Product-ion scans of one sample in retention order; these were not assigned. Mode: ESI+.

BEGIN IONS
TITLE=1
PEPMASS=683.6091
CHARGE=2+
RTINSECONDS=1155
100.1118 711
105.0697 323
131.0854 247
365.3597 209
381.3832 468
382.3863 999
383.3892 637
384.3251 981
401.3524 318
647.6349 989
END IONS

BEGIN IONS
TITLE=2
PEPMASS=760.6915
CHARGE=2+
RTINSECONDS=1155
60.0808 59
86.0962 69
105.0696 88
131.0854 57
184.0731 999
185.0772 53
384.3253 390
401.3520 230
619.5973 85
665.5989 79
END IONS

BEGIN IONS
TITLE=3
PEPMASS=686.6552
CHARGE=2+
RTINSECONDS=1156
105.0697 916
106.0730 87
122.0962 125
358.3096 656
375.3365 116
384.3248 170
385.3286 243
386.3410 999
387.3444 510
403.3681 172
END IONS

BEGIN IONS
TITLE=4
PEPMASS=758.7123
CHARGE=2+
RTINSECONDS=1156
74.0964 605
105.0698 480
131.0854 135
184.0733 933
384.3254 612
386.3418 163
401.3514 330
414.3722 999
431.4005 201
617.5893 527
END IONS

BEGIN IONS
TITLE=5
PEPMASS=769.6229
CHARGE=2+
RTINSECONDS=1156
60.0809 31
86.0963 75
124.9998 38
164.0080 22
184.0733 999
185.0764 47
END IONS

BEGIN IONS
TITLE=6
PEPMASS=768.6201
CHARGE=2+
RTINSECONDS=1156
86.0964 83
120.9659 22
124.9999 22
164.0084 30
184.0733 999
185.0768 84
END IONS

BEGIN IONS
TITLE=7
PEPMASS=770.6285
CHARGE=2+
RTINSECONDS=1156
86.0964 71
124.9994 32
184.0732 999
185.0764 34
341.3046 31
END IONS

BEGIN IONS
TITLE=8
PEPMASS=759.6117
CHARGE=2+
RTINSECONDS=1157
74.0961 94
81.0697 46
86.0963 96
95.0854 46
105.0698 44
184.0732 999
384.3275 56
414.3721 65
415.3743 80
618.5929 361
END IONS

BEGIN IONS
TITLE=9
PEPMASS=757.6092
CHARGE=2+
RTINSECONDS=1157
57.0700 94
67.0541 112
69.0699 158
81.0698 144
83.0854 149
95.0853 203
109.1012 123
184.0731 507
366.2982 93
616.5864 999
END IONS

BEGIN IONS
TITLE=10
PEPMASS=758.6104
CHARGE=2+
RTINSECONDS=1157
74.0963 576
83.0854 120
95.0854 115
105.0696 375
184.0732 999
384.3250 632
401.3514 308
414.3722 867
431.3971 187
617.5897 792
END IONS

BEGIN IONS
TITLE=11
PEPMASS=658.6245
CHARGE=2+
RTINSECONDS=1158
105.0697 949
106.0731 66
122.0963 109
358.3098 999
359.3127 356
375.3361 123
384.3256 130
385.3281 157
386.3412 743
403.3678 108
END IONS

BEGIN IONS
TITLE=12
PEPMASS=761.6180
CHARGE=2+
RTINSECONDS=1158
86.0963 84
95.0854 63
184.0732 999
185.0766 72
384.3257 188
385.3290 201
401.3518 102
402.3568 105
620.5999 460
666.6028 87
END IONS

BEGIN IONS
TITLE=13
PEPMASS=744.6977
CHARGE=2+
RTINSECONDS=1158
60.0809 168
105.0697 534
117.0698 127
131.0855 187
184.0731 750
355.2985 123
384.3258 896
386.3412 999
401.3528 398
403.3667 254
END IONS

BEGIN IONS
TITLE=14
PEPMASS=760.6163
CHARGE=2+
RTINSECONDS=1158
60.0808 65
86.0961 74
105.0699 66
131.0853 57
184.0732 999
185.0768 62
384.3255 476
401.3521 241
619.5951 216
665.5966 96
END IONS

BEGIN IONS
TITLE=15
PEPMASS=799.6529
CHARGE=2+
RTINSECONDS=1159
86.0963 76
125.0000 31
184.0732 999
185.0766 37
END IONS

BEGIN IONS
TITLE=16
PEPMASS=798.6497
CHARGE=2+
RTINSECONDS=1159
86.0963 77
124.9997 31
184.0732 999
185.0767 52
END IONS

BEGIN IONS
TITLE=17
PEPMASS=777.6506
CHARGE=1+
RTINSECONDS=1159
60.0809 24
86.0962 73
124.9998 25
184.0732 999
185.0764 37
636.5799 39
END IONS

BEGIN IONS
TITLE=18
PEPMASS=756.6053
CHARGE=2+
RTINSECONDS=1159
67.0542 135
69.0699 109
81.0698 220
83.0855 102
95.0855 149
97.1012 110
109.1010 131
184.0731 356
365.2955 149
615.5839 999
END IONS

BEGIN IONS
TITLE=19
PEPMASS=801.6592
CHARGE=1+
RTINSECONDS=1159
86.0963 69
124.9996 29
184.0732 999
185.0766 45
END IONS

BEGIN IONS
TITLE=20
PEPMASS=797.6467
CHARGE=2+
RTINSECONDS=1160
86.0962 77
124.9999 34
184.0732 999
185.0765 51
END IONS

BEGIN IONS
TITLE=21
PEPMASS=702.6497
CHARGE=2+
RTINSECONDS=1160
105.0698 372
117.0698 163
131.0854 223
356.3024 170
358.3099 261
384.3254 833
385.3286 999
401.3526 367
402.3556 400
666.6016 128
END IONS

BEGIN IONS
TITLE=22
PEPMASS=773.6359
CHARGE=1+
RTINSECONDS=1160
60.0808 23
86.0963 69
124.9998 34
184.0733 999
185.0768 32
632.5679 24
END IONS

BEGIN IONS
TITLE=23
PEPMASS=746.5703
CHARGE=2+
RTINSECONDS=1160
95.0856 88
105.0697 171
117.0698 109
131.0853 129
184.0728 100
355.2996 141
384.3255 999
401.3519 498
605.5495 305
665.5984 151
END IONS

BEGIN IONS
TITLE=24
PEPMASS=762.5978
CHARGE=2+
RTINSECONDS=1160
86.0963 65
105.0699 61
124.9996 34
184.0733 999
185.0765 21
384.3259 56
385.3298 24
401.3540 33
417.3471 29
621.6025 41
END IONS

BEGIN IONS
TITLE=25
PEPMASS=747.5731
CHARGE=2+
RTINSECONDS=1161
105.0698 265
117.0697 141
131.0856 204
184.0734 147
384.3255 875
385.3287 999
401.3521 507
402.3551 550
606.5533 397
666.6009 294
END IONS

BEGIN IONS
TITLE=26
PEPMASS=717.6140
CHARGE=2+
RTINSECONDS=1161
105.0698 999
122.0963 250
372.3252 320
382.3101 249
384.3255 956
385.3288 391
386.3407 426
387.3441 459
401.3503 352
417.3476 251
END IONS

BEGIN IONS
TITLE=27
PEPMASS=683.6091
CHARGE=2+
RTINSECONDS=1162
100.1119 683
101.1152 206
105.0697 325
365.3608 263
381.3828 477
382.3865 967
383.3895 674
384.3254 992
401.3524 294
647.6349 999
END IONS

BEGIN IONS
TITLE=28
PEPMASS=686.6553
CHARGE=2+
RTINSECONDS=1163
105.0698 995
106.0731 150
131.0854 145
358.3098 298
384.3253 311
385.3289 448
386.3413 999
387.3446 910
402.3545 138
403.3686 132
END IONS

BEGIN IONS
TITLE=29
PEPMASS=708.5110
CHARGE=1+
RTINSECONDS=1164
91.9912 66
381.3805 58
383.1422 50
439.2045 319
449.7783 42
495.2648 999
551.3272 510
553.2164 44
607.3918 286
663.4466 75
END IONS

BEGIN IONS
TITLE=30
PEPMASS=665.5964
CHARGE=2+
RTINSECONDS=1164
55.0545 27
83.0854 48
100.1120 999
117.1385 209
364.3567 248
366.3727 219
381.3833 970
383.3989 996
384.3246 34
647.6439 705
END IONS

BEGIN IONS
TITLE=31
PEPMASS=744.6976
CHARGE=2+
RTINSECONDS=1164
60.0810 144
105.0697 505
117.0698 134
131.0853 133
184.0730 291
355.2982 91
384.3255 765
386.3410 999
401.3516 404
403.3673 269
END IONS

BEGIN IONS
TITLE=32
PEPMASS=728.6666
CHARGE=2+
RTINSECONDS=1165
105.0700 348
117.0700 123
131.0855 143
184.0739 82
355.2996 170
384.3253 999
386.3404 246
401.3518 490
647.6353 84
665.5945 92
END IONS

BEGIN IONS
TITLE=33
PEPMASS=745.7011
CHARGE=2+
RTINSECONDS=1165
60.0809 210
105.0698 709
184.0733 608
384.3257 999
385.3293 574
386.3399 627
387.3447 752
401.3526 602
402.3550 431
404.3709 221
END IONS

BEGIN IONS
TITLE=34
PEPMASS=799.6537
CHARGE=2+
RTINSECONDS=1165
86.0962 80
115.1230 22
124.9995 37
184.0733 999
185.0761 39
END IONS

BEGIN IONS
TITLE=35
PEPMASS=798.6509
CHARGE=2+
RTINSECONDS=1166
86.0963 84
124.9998 31
184.0732 999
185.0770 66
657.5768 25
END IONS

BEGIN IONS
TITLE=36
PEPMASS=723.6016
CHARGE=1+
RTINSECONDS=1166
59.0491 42
88.9572 45
184.0727 193
243.0517 42
271.7049 48
687.6616 58
723.6002 999
END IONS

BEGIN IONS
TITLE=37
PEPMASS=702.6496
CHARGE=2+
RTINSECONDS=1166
105.0698 407
117.0698 227
131.0854 254
355.2994 145
358.3098 309
384.3256 875
385.3289 999
401.3526 348
402.3554 521
666.5994 146
END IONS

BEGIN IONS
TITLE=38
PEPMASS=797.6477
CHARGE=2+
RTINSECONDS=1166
86.0962 62
97.0759 33
124.9996 29
184.0732 999
185.0765 41
END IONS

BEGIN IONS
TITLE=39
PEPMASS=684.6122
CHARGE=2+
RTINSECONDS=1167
105.0698 791
117.0697 260
131.0855 253
382.3862 331
383.3880 377
384.3259 937
385.3298 619
386.3418 999
401.3536 266
648.6347 417
END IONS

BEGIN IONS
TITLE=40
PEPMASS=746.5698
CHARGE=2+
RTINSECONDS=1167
105.0698 169
117.0698 105
131.0854 127
145.1006 51
184.0731 41
355.2990 104
367.2990 59
384.3256 999
401.3520 568
665.5964 180
END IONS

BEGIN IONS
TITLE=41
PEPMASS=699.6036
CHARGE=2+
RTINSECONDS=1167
105.0699 752
117.0700 209
122.0956 171
131.0852 360
382.3088 411
384.3258 999
399.3387 369
400.3581 206
401.3523 397
417.3462 145
END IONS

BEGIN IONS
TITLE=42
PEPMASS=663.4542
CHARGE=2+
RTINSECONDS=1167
57.0701 69
100.1120 347
364.3564 99
381.3828 689
383.1396 202
439.2021 618
495.2657 999
551.3279 485
607.3898 130
645.6288 298
END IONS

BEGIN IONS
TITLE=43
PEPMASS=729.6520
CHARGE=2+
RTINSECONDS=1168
105.0696 539
117.0701 214
131.0855 352
384.3255 999
385.3285 356
386.3406 286
401.3520 414
402.3553 191
412.3574 560
429.3831 188
END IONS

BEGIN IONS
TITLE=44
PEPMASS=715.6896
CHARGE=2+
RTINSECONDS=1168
105.0698 853
106.0729 124
122.0964 111
384.3256 105
385.3303 123
386.3412 783
387.3448 999
403.3643 75
404.3697 147
415.3727 109
END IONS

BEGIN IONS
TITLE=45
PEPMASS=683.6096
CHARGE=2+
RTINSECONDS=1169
100.1120 650
105.0698 300
131.0853 190
365.3602 193
381.3836 414
382.3867 986
383.3898 593
384.3256 899
401.3519 323
647.6350 999
END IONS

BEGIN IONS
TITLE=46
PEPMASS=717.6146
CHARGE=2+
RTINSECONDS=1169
105.0698 999
122.0968 222
372.3269 245
382.3081 209
384.3250 926
385.3293 394
386.3427 387
387.3431 549
401.3524 359
417.3485 221
END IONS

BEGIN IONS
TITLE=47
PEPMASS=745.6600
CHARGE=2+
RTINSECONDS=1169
105.0697 798
117.0696 238
131.0856 196
184.0732 466
384.3257 999
385.3286 797
386.3418 772
387.3440 908
401.3523 629
402.3567 257
END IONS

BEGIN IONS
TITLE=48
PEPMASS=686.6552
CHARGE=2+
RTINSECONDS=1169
105.0698 999
106.0731 171
131.0855 142
358.3098 249
384.3255 364
385.3289 527
386.3413 980
387.3447 930
403.3674 163
404.3708 145
END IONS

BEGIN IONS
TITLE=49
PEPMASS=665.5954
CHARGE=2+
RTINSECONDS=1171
55.0544 23
83.0856 54
100.1120 999
117.1384 217
364.3568 276
366.3723 260
381.3833 999
383.3988 998
384.3256 24
647.6443 664
END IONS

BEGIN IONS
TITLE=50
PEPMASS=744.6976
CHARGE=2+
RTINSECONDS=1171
60.0809 139
105.0697 533
117.0696 94
122.0961 107
131.0852 150
184.0733 196
384.3255 700
386.3411 999
401.3516 334
403.3674 231
END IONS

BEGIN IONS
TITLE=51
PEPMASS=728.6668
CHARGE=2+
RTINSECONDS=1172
105.0696 388
117.0697 120
131.0858 181
145.1012 67
355.2981 143
384.3256 999
386.3406 284
401.3518 560
647.6313 66
665.5942 67
END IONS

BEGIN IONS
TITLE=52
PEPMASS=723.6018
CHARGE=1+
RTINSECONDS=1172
59.0494 58
59.0607 29
90.9646 28
184.0730 76
311.7909 31
378.8253 32
391.2455 38
489.7631 38
697.3242 43
723.5992 999
END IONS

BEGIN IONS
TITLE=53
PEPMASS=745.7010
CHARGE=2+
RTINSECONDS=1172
105.0697 708
131.0853 233
184.0739 423
384.3250 999
385.3286 598
386.3415 576
387.3446 643
401.3526 646
402.3540 248
404.3715 200
END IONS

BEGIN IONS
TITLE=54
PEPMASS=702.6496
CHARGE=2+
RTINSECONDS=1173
105.0698 436
117.0697 203
131.0854 289
355.2990 140
356.3021 140
358.3102 295
384.3255 911
385.3287 999
401.3521 376
402.3555 507
END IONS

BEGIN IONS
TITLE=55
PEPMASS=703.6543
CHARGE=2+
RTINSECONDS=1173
105.0697 464
131.0854 221
358.3100 278
359.3131 313
384.3255 514
385.3287 999
386.3320 558
401.3522 212
402.3551 422
403.3581 249
END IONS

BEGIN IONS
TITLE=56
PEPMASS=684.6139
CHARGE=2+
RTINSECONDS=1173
100.1118 358
105.0697 811
131.0853 334
382.3860 478
383.3882 425
384.3261 999
385.3281 942
386.3401 510
402.3559 317
648.6381 559
END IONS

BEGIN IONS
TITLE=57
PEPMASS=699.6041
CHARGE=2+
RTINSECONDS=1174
105.0697 901
117.0696 192
122.0962 194
131.0857 210
382.3112 411
384.3252 999
399.3343 270
400.3586 208
401.3519 487
417.3471 265
END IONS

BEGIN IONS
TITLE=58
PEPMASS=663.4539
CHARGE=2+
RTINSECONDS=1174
100.1120 421
327.0770 72
364.3567 200
381.3836 768
383.1395 236
439.2040 557
495.2657 999
551.3269 446
607.3957 91
645.6276 251
END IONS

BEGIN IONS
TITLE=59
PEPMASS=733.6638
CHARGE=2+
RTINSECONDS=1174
105.0697 425
106.0734 247
384.3254 733
385.3290 999
386.3347 346
387.3420 439
388.3481 456
401.3513 264
402.3539 483
666.5966 229
END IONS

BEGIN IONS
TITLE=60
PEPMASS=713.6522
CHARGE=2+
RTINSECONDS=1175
105.0697 799
117.0698 114
122.0963 101
131.0854 175
384.3255 570
386.3402 307
387.3435 191
401.3517 175
414.3721 999
431.3987 120
END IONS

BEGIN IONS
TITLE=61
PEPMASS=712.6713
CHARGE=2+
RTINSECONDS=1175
105.0697 473
122.0966 65
131.0852 87
355.2969 79
381.3809 61
384.3248 444
386.3411 999
401.3524 148
403.3668 167
649.6480 70
END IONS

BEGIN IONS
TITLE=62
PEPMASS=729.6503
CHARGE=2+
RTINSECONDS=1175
105.0699 536
117.0700 204
131.0859 244
384.3254 999
385.3295 344
386.3403 310
401.3523 460
402.3545 163
412.3562 639
429.3832 164
END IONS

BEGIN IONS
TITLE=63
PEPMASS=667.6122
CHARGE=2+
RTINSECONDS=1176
100.1120 576
105.0698 907
131.0856 178
382.3859 364
383.3932 295
384.3254 529
384.4013 359
385.4052 185
386.3412 999
649.6502 475
END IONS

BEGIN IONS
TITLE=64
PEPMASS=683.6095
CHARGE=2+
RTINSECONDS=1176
100.1120 712
101.1152 238
105.0698 289
365.3608 231
381.3835 500
382.3867 911
383.3898 631
384.3255 872
401.3531 245
647.6349 999
END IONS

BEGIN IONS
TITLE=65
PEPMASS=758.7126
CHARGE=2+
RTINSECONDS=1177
74.0964 742
105.0698 470
131.0855 99
184.0734 163
384.3258 629
386.3410 195
401.3517 285
414.3724 999
431.3980 243
695.6459 76
END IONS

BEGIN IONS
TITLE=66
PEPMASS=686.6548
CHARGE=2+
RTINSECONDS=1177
105.0698 951
106.0731 193
131.0854 166
358.3094 187
384.3254 352
385.3287 508
386.3412 999
387.3446 942
402.3553 148
404.3708 141
END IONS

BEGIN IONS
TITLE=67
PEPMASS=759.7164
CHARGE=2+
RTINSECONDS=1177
59.0605 809
74.0963 999
105.0699 727
184.0730 499
384.3249 498
385.3301 467
402.3569 258
414.3727 585
415.3761 789
432.4030 171
END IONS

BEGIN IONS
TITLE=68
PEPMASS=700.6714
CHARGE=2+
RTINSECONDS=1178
105.0697 911
131.0851 95
358.3105 193
372.3256 599
384.3243 242
385.3276 144
386.3411 999
400.3574 107
401.3532 144
403.3676 148
END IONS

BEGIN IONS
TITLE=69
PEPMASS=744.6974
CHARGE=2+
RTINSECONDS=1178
60.0809 134
105.0698 521
131.0856 160
184.0736 141
355.2997 92
384.3257 793
386.3410 999
401.3521 385
403.3669 307
667.6139 105
END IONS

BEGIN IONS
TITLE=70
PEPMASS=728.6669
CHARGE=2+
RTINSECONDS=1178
105.0699 385
117.0698 80
131.0856 186
145.1011 77
355.2986 132
384.3258 999
386.3409 342
401.3510 410
647.6302 64
665.5942 72
END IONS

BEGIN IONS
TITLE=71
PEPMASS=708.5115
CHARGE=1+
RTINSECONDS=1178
91.9916 84
291.7844 43
373.6644 42
383.1396 49
439.2021 385
495.2649 999
551.3280 563
563.9761 44
607.3918 355
663.4524 82
END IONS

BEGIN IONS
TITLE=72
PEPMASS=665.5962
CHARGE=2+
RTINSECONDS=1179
55.0545 22
83.0854 49
100.1120 935
117.1386 178
364.3569 229
366.3723 253
381.3834 973
383.3990 999
384.3231 31
647.6442 683
END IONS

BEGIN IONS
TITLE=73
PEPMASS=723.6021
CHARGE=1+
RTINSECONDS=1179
59.0494 30
91.9908 35
138.0943 23
147.9831 24
162.8869 29
179.9467 27
184.0719 43
537.5360 28
723.5992 999
END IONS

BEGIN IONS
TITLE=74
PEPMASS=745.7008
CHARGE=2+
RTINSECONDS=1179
105.0698 605
117.0696 178
131.0854 185
184.0734 244
384.3262 999
385.3293 537
386.3409 541
387.3447 633
401.3528 591
402.3545 218
END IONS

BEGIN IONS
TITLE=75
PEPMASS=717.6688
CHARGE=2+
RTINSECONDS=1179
105.0698 974
131.0851 230
372.3246 252
384.3261 999
385.3299 398
386.3400 360
387.3439 563
401.3519 379
402.3524 209
417.3457 212
END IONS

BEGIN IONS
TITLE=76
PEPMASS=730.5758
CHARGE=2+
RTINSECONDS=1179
105.0698 391
117.0699 75
122.0961 56
131.0854 103
355.2998 79
384.3254 511
386.3411 999
401.3519 250
403.3678 234
667.6119 79
END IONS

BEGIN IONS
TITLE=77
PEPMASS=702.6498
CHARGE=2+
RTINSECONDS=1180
105.0698 443
117.0698 207
131.0855 271
355.2986 123
356.3020 130
358.3101 319
384.3258 892
385.3290 999
401.3520 441
402.3557 441
END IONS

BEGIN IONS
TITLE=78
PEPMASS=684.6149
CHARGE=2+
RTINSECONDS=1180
100.1121 416
105.0698 696
131.0854 418
382.3861 407
383.3891 587
384.3256 974
385.3288 999
386.3406 442
402.3549 281
648.6378 616
END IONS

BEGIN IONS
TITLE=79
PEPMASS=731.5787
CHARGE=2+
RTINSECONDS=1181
105.0697 569
384.3253 403
385.3286 559
386.3412 857
387.3443 999
401.3523 230
402.3553 267
403.3677 191
404.3711 234
668.6161 135
END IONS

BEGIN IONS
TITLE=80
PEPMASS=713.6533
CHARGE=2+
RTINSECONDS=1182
105.0698 631
117.0698 135
122.0963 90
131.0856 120
384.3257 519
386.3417 289
387.3443 150
401.3521 166
414.3726 999
431.3986 120
END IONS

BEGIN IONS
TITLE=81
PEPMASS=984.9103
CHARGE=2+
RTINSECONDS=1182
105.0697 360
131.0854 184
355.2990 152
358.3097 560
375.3365 178
384.3253 999
385.3286 531
401.3519 595
402.3551 273
666.5990 157
END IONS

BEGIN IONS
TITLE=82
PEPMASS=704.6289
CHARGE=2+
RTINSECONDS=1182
105.0699 620
358.3106 362
359.3129 436
384.3271 485
385.3283 999
386.3324 970
387.3361 440
402.3555 437
403.3589 483
704.6364 508
END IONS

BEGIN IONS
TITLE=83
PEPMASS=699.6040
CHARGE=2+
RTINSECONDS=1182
105.0696 686
122.0963 147
131.0855 249
355.2980 133
382.3107 343
384.3253 999
399.3357 222
400.3148 141
401.3503 300
663.5792 183
END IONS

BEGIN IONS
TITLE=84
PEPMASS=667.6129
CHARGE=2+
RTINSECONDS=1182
100.1119 581
105.0698 787
131.0857 169
382.3868 428
383.3934 387
384.3258 480
384.4010 331
385.4070 257
386.3409 999
649.6502 593
END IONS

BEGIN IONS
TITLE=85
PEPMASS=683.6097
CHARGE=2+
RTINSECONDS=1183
100.1119 677
105.0699 305
131.0853 198
365.3590 233
381.3829 493
382.3864 983
383.3896 678
384.3256 952
401.3521 311
647.6344 999
END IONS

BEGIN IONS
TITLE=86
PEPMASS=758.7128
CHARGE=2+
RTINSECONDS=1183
74.0963 827
105.0698 447
131.0854 168
184.0733 160
355.2982 98
384.3254 712
386.3413 133
401.3517 304
414.3731 999
431.3981 235
END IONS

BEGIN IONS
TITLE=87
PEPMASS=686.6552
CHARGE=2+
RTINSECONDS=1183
105.0697 855
106.0730 171
358.3092 172
384.3250 324
385.3284 532
386.3409 999
387.3443 888
402.3551 169
403.3678 138
404.3721 145
END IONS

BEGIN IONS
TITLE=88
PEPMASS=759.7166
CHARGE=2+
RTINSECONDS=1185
59.0605 816
74.0963 999
105.0697 778
184.0730 550
384.3260 568
385.3283 424
401.3527 257
402.3563 274
414.3724 564
415.3751 779
END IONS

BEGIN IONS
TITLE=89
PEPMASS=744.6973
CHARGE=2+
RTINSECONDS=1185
60.0809 115
105.0697 475
117.0696 92
131.0857 138
355.2982 104
384.3250 868
386.3406 999
401.3517 376
403.3684 251
667.6090 94
END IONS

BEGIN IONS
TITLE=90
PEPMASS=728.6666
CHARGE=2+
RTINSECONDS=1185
105.0698 438
117.0697 128
131.0857 153
145.1008 70
355.2977 124
367.2987 77
382.3861 71
384.3253 999
386.3400 497
401.3527 477
END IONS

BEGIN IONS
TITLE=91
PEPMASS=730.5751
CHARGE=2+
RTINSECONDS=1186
105.0697 399
117.0696 73
131.0853 108
339.2886 125
355.2991 95
384.3253 595
386.3409 999
401.3518 295
403.3675 258
667.6148 82
END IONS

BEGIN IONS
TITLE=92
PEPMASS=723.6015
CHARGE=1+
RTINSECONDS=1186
68.9852 21
91.9989 22
184.0734 50
205.0567 25
239.8185 23
244.9352 30
334.2722 25
381.3833 25
629.3994 28
723.5996 999
END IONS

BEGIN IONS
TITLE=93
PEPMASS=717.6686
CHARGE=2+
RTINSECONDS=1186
105.0698 999
131.0854 195
355.2979 172
372.3252 219
384.3252 698
385.3283 260
386.3432 346
387.3440 420
401.3534 245
417.3459 176
END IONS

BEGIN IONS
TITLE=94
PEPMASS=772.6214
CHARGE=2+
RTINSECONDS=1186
86.0963 78
124.9996 30
184.0732 999
384.3268 21
END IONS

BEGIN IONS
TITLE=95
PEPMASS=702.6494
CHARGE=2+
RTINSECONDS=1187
105.0698 402
117.0698 189
131.0854 254
356.3013 143
358.3095 218
384.3257 787
385.3288 999
401.3522 336
402.3554 437
666.6012 129
END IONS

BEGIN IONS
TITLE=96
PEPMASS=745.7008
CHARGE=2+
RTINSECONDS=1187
60.0808 192
105.0698 634
131.0853 243
184.0730 187
384.3256 999
385.3279 528
386.3405 590
387.3451 629
401.3538 558
402.3553 241
END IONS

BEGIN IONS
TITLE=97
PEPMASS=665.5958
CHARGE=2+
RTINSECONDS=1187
55.0546 25
83.0854 62
100.1119 999
117.1384 217
364.3564 257
366.3723 248
381.3833 989
383.3988 991
384.3250 38
647.6439 660
END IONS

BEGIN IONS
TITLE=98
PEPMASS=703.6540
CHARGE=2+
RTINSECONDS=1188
105.0698 480
131.0854 230
358.3104 270
359.3131 316
384.3255 530
385.3291 999
386.3324 607
401.3516 230
402.3552 476
403.3586 295
END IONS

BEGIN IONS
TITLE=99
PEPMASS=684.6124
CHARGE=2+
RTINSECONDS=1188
100.1118 377
105.0697 624
117.0698 219
382.3856 341
383.3875 488
384.3252 693
385.3288 999
386.3421 305
401.3513 267
648.6393 502
END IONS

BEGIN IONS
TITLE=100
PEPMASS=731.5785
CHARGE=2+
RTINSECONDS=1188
105.0698 596
131.0853 130
384.3256 475
385.3291 536
386.3410 811
387.3444 999
401.3522 161
402.3557 203
403.3679 192
404.3714 267
END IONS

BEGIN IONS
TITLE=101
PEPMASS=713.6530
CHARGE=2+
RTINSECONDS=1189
105.0698 812
117.0696 113
131.0854 140
384.3251 655
386.3401 331
387.3448 179
401.3524 124
412.3564 113
414.3723 999
431.3988 149
END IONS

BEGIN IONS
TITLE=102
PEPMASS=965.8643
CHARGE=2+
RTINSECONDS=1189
100.1121 127
105.0699 150
117.0699 111
131.0855 192
381.3844 199
382.3879 248
384.3252 999
401.3525 467
646.6302 204
647.6347 168
END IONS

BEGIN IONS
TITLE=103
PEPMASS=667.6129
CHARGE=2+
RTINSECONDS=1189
100.1121 566
105.0697 820
381.3840 237
382.3853 385
383.3941 368
384.3262 409
384.4024 405
385.4041 243
386.3410 999
649.6504 534
END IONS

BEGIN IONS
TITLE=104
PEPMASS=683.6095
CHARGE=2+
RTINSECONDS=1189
100.1119 666
101.1153 193
105.0698 239
365.3600 203
381.3833 471
382.3864 927
383.3895 666
384.3258 854
401.3517 287
647.6353 999
END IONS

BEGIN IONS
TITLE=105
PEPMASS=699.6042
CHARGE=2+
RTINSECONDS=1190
105.0697 876
117.0698 194
122.0965 234
131.0857 271
355.2970 181
382.3086 384
384.3254 999
399.3354 320
400.3568 290
401.3527 468
END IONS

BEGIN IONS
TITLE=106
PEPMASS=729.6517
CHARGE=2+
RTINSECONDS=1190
105.0698 764
117.0696 188
131.0855 325
384.3254 999
385.3288 312
386.3409 797
387.3441 247
401.3518 423
412.3556 421
429.3841 207
END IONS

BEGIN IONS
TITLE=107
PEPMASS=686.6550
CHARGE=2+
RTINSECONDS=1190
105.0698 831
106.0731 139
131.0854 108
384.3252 271
385.3289 387
386.3411 999
387.3447 816
402.3561 151
403.3676 144
404.3714 115
END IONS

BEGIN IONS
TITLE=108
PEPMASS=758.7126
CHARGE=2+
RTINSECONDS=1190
74.0963 692
105.0698 542
131.0854 134
184.0730 167
355.2985 107
384.3252 629
386.3406 152
401.3531 356
414.3722 999
431.3988 219
END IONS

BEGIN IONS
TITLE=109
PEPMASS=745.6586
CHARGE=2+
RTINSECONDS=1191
105.0698 543
122.0961 137
184.0728 125
384.3256 999
385.3290 570
386.3417 525
387.3447 537
401.3526 577
402.3555 260
665.5917 144
END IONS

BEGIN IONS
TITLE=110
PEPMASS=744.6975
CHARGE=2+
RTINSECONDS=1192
60.0811 152
105.0699 510
117.0699 116
131.0857 146
184.0730 111
355.2964 124
384.3256 764
386.3411 999
401.3528 364
403.3673 228
END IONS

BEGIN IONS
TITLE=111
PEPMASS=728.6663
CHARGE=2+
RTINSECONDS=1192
60.0809 146
105.0697 550
117.0697 128
131.0852 163
355.2987 118
384.3251 849
386.3409 999
401.3518 468
403.3697 169
665.5922 122
END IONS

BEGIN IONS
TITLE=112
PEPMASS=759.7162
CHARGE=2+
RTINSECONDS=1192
59.0605 999
74.0964 987
105.0698 674
184.0730 923
384.3247 511
385.3284 705
401.3514 275
402.3546 217
414.3706 493
415.3773 881
END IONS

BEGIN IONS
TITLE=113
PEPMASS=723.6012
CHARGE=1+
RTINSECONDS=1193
51.8970 19
59.0495 27
59.0605 27
74.0964 21
108.1181 21
157.0000 24
277.9991 21
314.1492 23
389.1769 22
723.5996 999
END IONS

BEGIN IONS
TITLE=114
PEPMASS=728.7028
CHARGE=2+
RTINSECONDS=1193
60.0810 146
105.0698 489
117.0698 82
122.0965 68
131.0855 158
355.2993 93
384.3256 660
386.3411 999
401.3519 316
403.3670 203
END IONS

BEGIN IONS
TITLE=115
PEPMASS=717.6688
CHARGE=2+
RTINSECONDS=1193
105.0698 999
117.0695 183
131.0856 168
372.3263 235
384.3259 771
385.3290 266
386.3406 340
387.3439 649
388.3473 192
401.3518 223
END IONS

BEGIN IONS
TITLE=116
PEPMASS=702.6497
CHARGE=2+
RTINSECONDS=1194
105.0698 424
117.0697 188
131.0854 274
355.2983 142
358.3099 275
384.3252 879
385.3288 999
401.3519 406
402.3556 455
666.5998 145
END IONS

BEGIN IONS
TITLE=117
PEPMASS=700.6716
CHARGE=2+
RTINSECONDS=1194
105.0698 557
117.0697 27
122.0963 83
131.0854 32
382.3094 27
384.3262 79
385.3267 49
386.3412 999
401.3575 25
403.3670 141
END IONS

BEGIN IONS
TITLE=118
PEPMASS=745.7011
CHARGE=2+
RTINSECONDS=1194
60.0808 198
105.0697 712
131.0860 237
384.3250 999
385.3288 441
386.3425 580
387.3447 842
401.3525 522
402.3561 287
404.3703 168
END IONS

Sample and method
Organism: Homo sapiens
MS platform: Thermo Q Exactive Orbitrap
Sample: method: reversed phase C30, positive mode; strain: A549; material: lung cancer cells; time: 24 hours; genotype: wild type; treatment: 10pc FBS and [U-13C6] glucose
Study: Compare lipid homeostasis in two distinct non-small cell lung cancer cell lines
Repository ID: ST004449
